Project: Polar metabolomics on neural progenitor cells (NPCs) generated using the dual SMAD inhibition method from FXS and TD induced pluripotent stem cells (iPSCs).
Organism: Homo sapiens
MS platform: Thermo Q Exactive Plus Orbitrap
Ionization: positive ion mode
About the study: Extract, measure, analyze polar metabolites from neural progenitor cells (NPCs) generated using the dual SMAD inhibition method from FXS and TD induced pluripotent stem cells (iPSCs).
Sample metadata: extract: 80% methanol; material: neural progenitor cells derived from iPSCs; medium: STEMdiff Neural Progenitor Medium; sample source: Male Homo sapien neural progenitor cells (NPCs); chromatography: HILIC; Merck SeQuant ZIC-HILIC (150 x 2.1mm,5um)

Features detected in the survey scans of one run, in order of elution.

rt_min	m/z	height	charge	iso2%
13.21	174.000	4.7e4	-	-
13.24	74.061	6.4e5	-	-
13.24	238.115	3.3e5	-	-
13.24	237.081	1.9e5	-	-
13.24	179.090	1.2e5	-	-
13.24	235.057	9.3e4	-	-
13.24	175.193	8.5e4	-	-
13.24	123.117	6.0e4	-	-
13.24	186.008	5.0e4	-	-
13.26	175.143	1.5e5	-	-
13.26	175.134	1.5e5	-	-
13.26	170.093	4.6e4	-	-
13.26	185.128	3.2e4	-	-
13.28	253.096	6.2e4	-	-
13.28	175.151	4.9e4	-	-
13.31	186.149	5.5e4	-	-
13.31	131.090	4.9e4	-	-
13.31	171.157	4.5e4	-	-
13.31	169.086	4.4e4	-	-
13.35	417.376	5.9e4	-	-
13.35	120.089	5.4e4	-	-
13.35	109.065	4.5e4	-	-
13.35	325.143	3.8e4	-	-
13.35	198.124	3.6e4	-	-
13.38	175.098	1.1e5	-	-
13.38	238.180	4.7e4	-	-
13.38	164.107	4.3e4	-	-
13.40	398.232	7.2e4	-	-
13.40	176.251	4.8e4	-	-
13.40	234.918	4.5e4	-	-
13.40	121.101	4.4e4	-	-
13.40	142.142	3.5e4	-	-
13.43	271.227	4.6e4	-	-
13.43	351.937	3.9e4	-	-
13.43	159.100	3.7e4	-	-
13.43	148.060	3.4e4	-	-
13.43	145.170	2.9e4	-	-
13.45	188.092	5.2e4	-	-
13.45	300.891	5.0e4	-	-
13.45	315.272	4.7e4	-	-
13.45	269.247	3.7e4	-	-
13.45	204.007	3.5e4	-	-
13.47	275.175	4.8e4	-	-
13.47	171.138	3.7e4	-	-
13.47	226.180	3.4e4	-	-
13.50	228.196	5.3e4	-	-
13.50	137.096	4.5e4	-	-
13.50	201.160	4.4e4	-	-
13.50	125.096	4.3e4	-	-
13.50	173.129	4.2e4	-	-
13.52	111.044	5.3e4	-	-
13.52	186.222	4.3e4	-	-
13.52	243.178	3.8e4	-	-
13.52	194.126	3.3e4	-	-
13.55	166.123	5.2e4	-	-
13.55	196.118	4.4e4	-	-
13.57	163.087	3.7e4	-	-
13.59	226.904	4.5e4	-	-
13.59	222.149	4.2e4	-	-
13.59	83.050	4.0e4	-	-
13.62	121.076	3.3e4	-	-
13.62	150.103	3.1e4	-	-
13.64	155.982	3.7e4	-	-
13.67	207.138	3.8e4	-	-
13.67	251.070	3.7e4	-	-
13.67	313.176	3.3e4	-	-
13.69	448.290	5.5e4	-	-
13.69	169.086	4.2e4	-	-
13.69	82.066	4.1e4	-	-
13.69	115.050	3.5e4	-	-
13.69	180.044	3.4e4	-	-
13.69	244.033	3.2e4	-	-
13.71	303.921	4.7e4	-	-
13.74	157.086	3.7e4	-	-
13.74	219.989	3.0e4	-	-
13.76	201.973	1.7e5	-	-
13.76	252.163	6.7e4	-	-
13.76	285.200	5.4e4	-	-
13.76	218.139	4.4e4	-	-
13.76	127.123	4.3e4	-	-
13.79	148.060	3.6e4	-	-
13.81	183.149	4.4e4	-	-
13.81	309.094	3.1e4	-	-
13.83	257.153	5.0e4	-	-
13.83	389.345	4.2e4	-	-
13.83	181.097	4.0e4	-	-
13.83	226.180	3.9e4	-	-
13.83	187.097	3.8e4	-	-
13.86	213.148	4.6e4	-	-
13.86	302.966	4.4e4	-	-
13.86	277.180	3.6e4	-	-
13.86	115.054	3.6e4	-	-
13.86	273.960	3.5e4	-	-
13.88	99.044	5.8e4	-	-
13.88	232.169	4.7e4	-	-
13.88	125.096	4.4e4	-	-
13.88	182.118	4.2e4	-	-
13.88	142.061	4.2e4	-	-
13.88	150.066	3.9e4	-	-
13.88	99.067	3.8e4	-	-
